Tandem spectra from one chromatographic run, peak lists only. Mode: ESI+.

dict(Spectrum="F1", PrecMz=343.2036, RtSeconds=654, m_z=[93.0710, 95.0830, 97.1046, 105.0673, 109.1021, 119.0914, 122.1044, 139.0673, 145.1002, 147.1143, 157.1327, 159.1169, 160.1157, 161.1310, 163.1323, 167.1071, 175.1478, 175.1881, 179.1105, 191.1835, 195.1176, 199.1454, 200.1545, 201.1630, 202.1735, 205.1215, 215.1831, 217.1563, 219.1784, 220.1838, 233.1909, 243.1815, 261.1849, 262.1863, 279.1925, 280.1985], abundance=[12, 9, 7, 5, 14, 6, 6, 6, 10, 10, 5, 11, 6, 6, 6, 10, 7, 7, 6, 9, 6, 9, 6, 100, 10, 6, 17, 11, 22, 8, 9, 28, 100, 22, 16, 6])

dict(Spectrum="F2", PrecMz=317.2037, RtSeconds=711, m_z=[69.0307, 69.0703, 81.0670, 95.0842, 97.1001, 105.0704, 109.1022, 121.0617, 121.0992, 131.0833, 133.1198, 135.0781, 147.0816, 148.0803, 148.1310, 149.0925, 159.0791, 160.0853, 161.0961, 162.0963, 173.0972, 174.1035, 175.1132, 176.1124, 183.1185, 185.1857, 187.1141, 189.1290, 201.1267, 201.1723, 215.1387, 271.2052, 301.2194], abundance=[4, 5, 5, 8, 19, 11, 10, 7, 7, 6, 5, 19, 8, 4, 5, 6, 4, 4, 72, 10, 17, 4, 100, 18, 4, 4, 4, 21, 7, 4, 5, 7, 4])

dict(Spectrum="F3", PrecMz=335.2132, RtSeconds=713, m_z=[69.0706, 79.0532, 81.0706, 93.0692, 95.0856, 97.1006, 105.0715, 107.0860, 109.0643, 109.1019, 121.0639, 133.1027, 135.0799, 135.1181, 145.1010, 147.0826, 147.1151, 149.0935, 149.1324, 159.1144, 161.0959, 163.1127, 173.0959, 174.1003, 175.1114, 177.1621, 187.1119, 189.1261, 191.1048, 191.1334, 197.1382, 201.1257, 215.1468, 223.1700, 229.1898, 271.2049], abundance=[12, 11, 20, 12, 23, 26, 13, 22, 10, 16, 77, 13, 36, 10, 15, 11, 17, 14, 18, 13, 62, 13, 70, 12, 100, 10, 20, 16, 27, 15, 9, 24, 10, 11, 12, 14])

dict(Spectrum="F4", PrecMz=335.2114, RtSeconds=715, m_z=[69.0682, 81.0683, 95.0852, 97.0994, 105.0647, 107.0860, 109.1017, 119.0844, 121.0635, 121.0990, 131.0842, 133.1000, 135.0816, 135.1142, 145.0973, 147.0776, 147.1145, 149.1017, 159.0774, 159.1150, 161.0964, 163.1122, 163.1488, 173.0965, 174.0993, 175.1091, 185.1307, 187.1051, 189.1304, 191.1036, 201.1225, 229.1566, 247.2054, 271.2046, 299.2001, 301.2150], abundance=[15, 18, 26, 17, 13, 34, 19, 24, 67, 17, 11, 19, 36, 17, 25, 24, 14, 17, 17, 16, 76, 15, 12, 85, 19, 100, 11, 12, 18, 24, 16, 13, 11, 12, 13, 11])

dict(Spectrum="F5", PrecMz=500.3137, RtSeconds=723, m_z=[161.0996, 213.1579, 267.2148, 275.2360, 276.2366, 285.2160, 285.2583, 303.2287, 304.2351, 305.1800, 321.2438, 322.2567, 365.2589, 403.2290], abundance=[5, 9, 9, 18, 11, 15, 7, 100, 28, 5, 55, 10, 5, 6])

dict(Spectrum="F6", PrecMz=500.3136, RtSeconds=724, m_z=[109.0880, 133.1066, 147.1096, 173.1339, 179.1582, 211.1557, 213.1304, 213.1607, 231.1696, 275.2346, 276.2358, 285.2177, 285.3007, 303.2302, 304.2423, 321.2432, 322.2409, 435.2695, 467.4742], abundance=[9, 5, 5, 4, 6, 5, 5, 7, 6, 32, 6, 13, 6, 100, 15, 38, 17, 4, 5])

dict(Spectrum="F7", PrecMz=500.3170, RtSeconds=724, m_z=[115.0756, 123.1057, 135.0797, 151.1063, 159.1134, 161.1291, 163.1135, 165.1339, 213.1875, 257.2272, 267.2032, 275.2349, 276.2378, 285.2231, 303.2332, 304.2320, 321.2416, 321.3644, 322.2407], abundance=[6, 5, 5, 6, 12, 6, 7, 7, 5, 11, 5, 20, 5, 17, 100, 23, 46, 6, 16])

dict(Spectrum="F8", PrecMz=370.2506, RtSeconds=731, m_z=[91.0568, 93.0707, 95.0855, 105.0723, 109.0995, 119.0850, 133.0999, 137.0920, 139.0769, 143.1046, 147.1156, 149.1302, 151.0726, 153.0859, 161.1325, 165.0907, 165.1279, 173.1292, 189.1634, 190.1691, 191.1068, 203.1792, 213.1685, 229.1980, 231.1744, 243.2095, 247.2030, 248.2038, 249.1885, 253.2032, 261.2118, 271.2000, 272.2022, 289.2156, 290.2271, 307.2294], abundance=[9, 9, 20, 16, 12, 24, 24, 10, 16, 10, 19, 11, 12, 14, 10, 16, 12, 9, 35, 12, 9, 23, 15, 25, 16, 30, 21, 11, 23, 10, 10, 24, 10, 100, 15, 13])

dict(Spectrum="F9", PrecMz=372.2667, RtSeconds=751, m_z=[81.0696, 93.0689, 95.0848, 97.1036, 99.0785, 107.0869, 109.1007, 121.1002, 125.0964, 135.1159, 137.1322, 147.1154, 149.1364, 163.1155, 171.1105, 175.1521, 181.1286, 193.1202, 244.2079, 245.2248, 249.2035, 255.2098, 259.2031, 273.2254, 274.2242, 275.2029, 277.2046, 278.2023, 283.2070, 289.2128, 291.2305, 291.3248, 292.2432, 293.2145, 301.2216, 319.2288], abundance=[16, 6, 12, 5, 4, 7, 15, 5, 6, 21, 5, 6, 14, 6, 4, 4, 5, 9, 4, 7, 7, 9, 6, 17, 6, 5, 8, 4, 5, 4, 100, 5, 13, 5, 15, 7])

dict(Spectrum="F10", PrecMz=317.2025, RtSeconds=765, m_z=[69.0694, 81.0695, 83.0879, 93.0721, 95.0825, 97.1014, 105.0698, 107.0795, 109.1004, 121.0632, 123.1154, 125.0941, 133.0984, 135.0804, 135.1205, 137.0586, 146.0679, 147.0805, 147.1141, 149.0900, 160.0911, 161.0977, 162.1002, 173.0988, 175.1112, 176.1133, 185.1337, 187.1146, 189.1271, 189.1687, 201.1250, 225.1283, 255.1934, 271.1977, 301.2124, 317.2037], abundance=[7, 8, 5, 4, 7, 19, 7, 4, 11, 15, 4, 6, 13, 7, 4, 5, 8, 12, 4, 7, 6, 87, 12, 20, 100, 15, 4, 5, 22, 5, 4, 7, 6, 6, 4, 6])

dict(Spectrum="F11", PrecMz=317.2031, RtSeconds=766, m_z=[69.0696, 81.0691, 83.0869, 91.0570, 95.0854, 97.1013, 105.0706, 109.1013, 121.0651, 125.0963, 133.0989, 135.0804, 139.1087, 145.0993, 147.0803, 159.0787, 161.0962, 162.0986, 163.1045, 173.0970, 174.0994, 175.1112, 176.1189, 187.1089, 187.1463, 189.1273, 190.1298, 199.1110, 201.1288, 203.1423, 215.1505, 225.1274, 229.1582, 239.1398, 241.1524, 281.1823], abundance=[7, 4, 5, 3, 3, 17, 4, 6, 13, 3, 4, 16, 3, 4, 14, 4, 96, 10, 3, 24, 5, 100, 9, 9, 6, 16, 5, 5, 7, 4, 4, 5, 3, 4, 4, 4])

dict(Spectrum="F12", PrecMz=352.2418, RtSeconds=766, m_z=[95.0820, 109.1022, 121.0663, 135.0792, 147.0791, 147.1107, 149.0960, 151.0741, 159.0861, 159.1145, 161.0955, 163.1163, 173.0958, 175.1099, 176.1226, 177.1287, 187.1135, 189.1258, 191.1062, 192.1071, 201.1253, 203.1840, 215.1458, 217.1194, 226.1360, 229.1585, 232.2158, 239.1432, 241.1558, 242.1620, 271.2043, 272.2119, 281.1892, 289.2201, 317.2045, 318.2072], abundance=[8, 10, 30, 15, 11, 7, 6, 8, 6, 10, 35, 12, 87, 41, 11, 6, 13, 10, 100, 14, 11, 6, 12, 6, 6, 9, 10, 16, 19, 6, 44, 9, 23, 11, 19, 10])

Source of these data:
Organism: Eremophila verticillata
Acquired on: micrOTOF-Q II
Preparation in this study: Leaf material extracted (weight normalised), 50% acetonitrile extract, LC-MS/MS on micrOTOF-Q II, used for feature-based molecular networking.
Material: leaf extract
Phylogenetic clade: h3
Setting: southwestern temperate
Data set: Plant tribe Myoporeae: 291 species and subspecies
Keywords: Eremophila, Scrophulariaceae, Myoporeae, diterpenoid, serrulatane, viscidane
